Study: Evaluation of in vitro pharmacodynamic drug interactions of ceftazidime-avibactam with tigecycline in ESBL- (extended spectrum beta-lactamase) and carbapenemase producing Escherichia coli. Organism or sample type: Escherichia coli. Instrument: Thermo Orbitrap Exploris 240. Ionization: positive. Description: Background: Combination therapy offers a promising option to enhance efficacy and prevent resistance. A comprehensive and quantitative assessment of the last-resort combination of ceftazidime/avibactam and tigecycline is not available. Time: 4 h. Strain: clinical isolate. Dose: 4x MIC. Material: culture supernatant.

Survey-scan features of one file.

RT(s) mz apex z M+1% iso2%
42 446.2745 1.5e6 1 25 -
42 504.2799 1.5e6 1 24 -
42 534.3268 1.0e6 1 32 -
42 510.3057 9.5e5 1 27 -
42 410.2534 8.9e5 - - -
42 606.3477 8.3e5 1 36 -
42 420.2590 6.9e5 - - -
42 685.4346 6.6e5 1 45 -
42 592.3321 5.9e5 - - -
43 418.2433 6.6e6 1 24 -
43 269.1382 5.7e6 1 16 -
43 468.3891 5.3e6 1 23 -
43 512.4152 5.0e6 1 30 5
43 556.4413 4.6e6 1 30 5
43 404.2277 4.0e6 1 26 8
43 357.1905 3.8e6 1 21 -
43 424.3630 3.8e6 1 27 -
43 600.4674 3.8e6 1 31 9
43 241.1433 3.6e6 1 14 -
43 526.4308 2.9e6 1 24 -
43 482.4048 2.8e6 1 32 -
43 644.4934 2.8e6 1 35 10
43 438.3786 2.8e6 1 23 -
43 492.2800 2.6e6 1 24 -
43 301.1643 2.5e6 1 17 -
43 369.1905 2.3e6 1 23 -
43 322.2010 2.2e6 1 19 -
43 570.4569 2.2e6 1 31 -
43 688.5195 2.0e6 1 30 -
43 380.3368 1.9e6 1 19 -
43 318.1908 1.8e6 1 12 -
43 389.2168 1.8e6 1 23 -
43 355.1748 1.6e6 1 20 -
43 540.4464 1.6e6 1 34 -
43 363.3103 1.5e6 1 21 -
43 614.4829 1.5e6 1 34 -
43 401.2168 1.4e6 1 26 -
43 305.1744 1.4e6 1 19 -
43 496.4203 1.4e6 1 32 -
43 584.4725 1.3e6 1 31 -
43 732.5455 1.3e6 1 38 -
43 394.3525 1.2e6 1 17 -
43 452.3943 1.2e6 1 25 -
43 329.1956 1.1e6 - - -
43 658.5091 1.1e6 1 32 -
43 628.4986 9.8e5 1 36 -
43 319.2840 9.2e5 - - -
43 432.2587 9.1e5 1 19 -
43 163.0752 8.5e5 - - -
43 371.2061 8.2e5 - - -
43 672.5248 8.0e5 1 44 -
43 343.1749 7.4e5 - - -
43 181.1221 7.3e5 - - -
43 333.2996 7.3e5 - - -
43 341.1956 7.0e5 1 22 -
43 387.2011 7.0e5 - - -
43 776.5716 6.7e5 1 48 -
43 702.5350 6.6e5 1 38 -
43 408.3681 6.5e5 1 25 -
43 377.3259 6.5e5 - - -
43 385.2219 6.1e5 - - -
43 327.1800 5.9e5 - - -
43 350.3262 5.9e5 - - -
43 297.1694 5.8e5 - - -
43 716.5508 5.6e5 1 45 -
44 257.1382 1.5e6 - - -
44 255.1225 1.3e6 - - -
44 504.3234 1.2e6 - - -
44 229.1432 9.6e5 - - -
44 306.1908 8.2e5 - - -
44 209.1170 7.3e5 - - -
44 475.2970 6.3e5 1 24 -
44 227.1276 6.1e5 - - -
44 195.1014 5.7e5 - - -
44 336.3106 5.4e5 - - -
44 169.1222 5.3e5 - - -
45 415.2113 5.7e6 1 24 -
45 536.1648 3.7e6 1 43 23
45 432.2378 1.9e6 - - -
46 387.1929 3.7e6 1 20 -
46 338.3415 2.6e6 1 23 -
46 268.2269 2.5e6 1 19 -
46 228.1956 1.5e6 1 15 -
46 280.2632 1.2e6 1 22 -
46 334.2349 1.0e6 - - -
46 336.2506 8.9e5 1 25 -
47 294.2425 5.1e6 1 18 -
47 312.2531 2.9e6 1 23 14
47 310.2374 2.8e6 1 18 -
47 298.2737 2.4e6 1 19 -
47 292.2269 2.2e6 1 20 -
47 313.2483 2.1e6 1 20 -
47 316.2843 1.6e6 1 21 -
47 252.2321 1.3e6 - - -
47 366.2250 6.1e5 - - -
47 350.2298 5.9e5 - - -
47 240.1956 5.7e5 - - -
48 370.2698 5.9e6 1 20 -
48 299.2327 3.3e6 - - -
48 344.2428 2.7e6 1 20 -
48 278.2476 2.5e6 - - -
48 330.2637 2.3e6 - - -
48 333.2170 2.0e6 1 24 -
48 328.2479 1.9e6 - - -
48 347.2326 1.9e6 - - -
48 314.2687 1.8e6 1 22 -
48 341.2068 1.4e6 - - -
48 343.2113 1.1e6 - - -
48 200.1644 1.1e6 - - -
48 308.2219 1.1e6 - - -
48 380.2541 9.4e5 - - -
48 309.2267 8.8e5 - - -
48 285.2171 8.1e5 - - -
48 368.4248 7.9e5 - - -
48 276.2319 7.6e5 - - -
48 326.2323 7.3e5 - - -
48 279.2316 6.9e5 - - -
48 298.3466 6.7e5 - - -
49 356.2541 3.7e6 - - -
49 332.2793 2.4e6 - - -
49 297.2171 2.3e6 - - -
49 327.1912 2.1e6 - - -
49 331.2012 1.2e6 - - -
49 172.1331 1.2e6 - - -
49 181.1334 9.2e5 - - -
49 284.3310 8.7e5 - - -
49 186.1487 8.2e5 - - -
49 242.2842 7.5e5 - - -
49 315.1911 7.2e5 - - -
49 420.2490 6.5e5 - - -
49 212.1643 6.4e5 - - -
49 170.1174 5.5e5 - - -
50 425.4464 4.5e6 1 28 -
50 213.1596 4.4e6 - - -
50 354.2385 2.9e6 1 19 -
50 305.1858 2.7e6 - - -
50 158.1174 2.5e6 - - -
50 368.2542 1.8e6 - - -
50 301.2120 1.6e6 - - -
50 358.3677 1.4e6 - - -
50 369.3838 1.4e6 - - -
50 261.1596 1.4e6 - - -
50 359.1816 1.1e6 - - -
50 402.2385 7.3e5 - - -
50 414.2596 5.5e5 - - -
50 397.4149 5.4e5 - - -
51 491.2861 6.3e6 1 26 -
51 470.2969 6.3e6 1 18 -
51 539.3181 5.8e6 1 23 -
51 257.1858 4.0e6 1 12 -
51 489.3067 4.0e6 - - -
51 782.5374 3.7e6 1 57 -
51 218.2113 3.5e6 1 10 -
51 784.5533 3.4e6 1 35 -
51 392.2541 3.3e6 - - -
51 610.3552 2.9e6 - - -
51 229.1004 2.8e6 - - -
51 459.2598 2.7e6 1 20 -
51 414.2791 2.5e6 - - -
51 399.2600 2.5e6 1 16 -
51 768.5218 2.4e6 1 40 -
51 683.4329 2.3e6 1 52 -
51 596.3397 2.2e6 - - -
51 452.2501 2.2e6 - - -
51 669.4174 1.7e6 - - -
51 461.2425 1.7e6 - - -
51 437.2355 1.4e6 - - -
51 497.2344 1.3e6 - - -
51 552.3749 1.3e6 - - -
51 324.1915 1.3e6 - - -
51 344.2281 1.3e6 - - -
51 699.4646 1.2e6 - - -
51 780.5216 1.2e6 - - -
51 453.2094 1.1e6 - - -
51 481.2615 1.1e6 - - -
51 569.3141 1.0e6 - - -
51 385.2443 1.0e6 - - -
51 686.4525 1.0e6 - - -
51 344.2178 9.9e5 - - -
51 393.2095 8.9e5 - - -
51 287.1963 8.8e5 - - -
51 442.2657 8.8e5 - - -
51 291.1701 8.5e5 - - -
51 471.2921 8.1e5 - - -
51 425.2756 8.1e5 - - -
51 879.4551 8.0e5 1 75 -
51 468.2446 7.9e5 - - -
51 553.2975 7.5e5 - - -
51 417.2165 7.4e5 - - -
51 721.3873 6.4e5 - - -
51 600.3958 6.4e5 - - -
51 174.1850 6.2e5 - - -
51 381.2147 5.9e5 - - -
51 409.1833 5.9e5 - - -
51 468.2811 5.8e5 - - -
51 708.4290 5.7e5 - - -
51 385.2807 5.5e5 - - -
51 300.2015 5.3e5 - - -
51 525.2688 5.3e5 - - -
52 471.2809 2.0e6 1 21 -
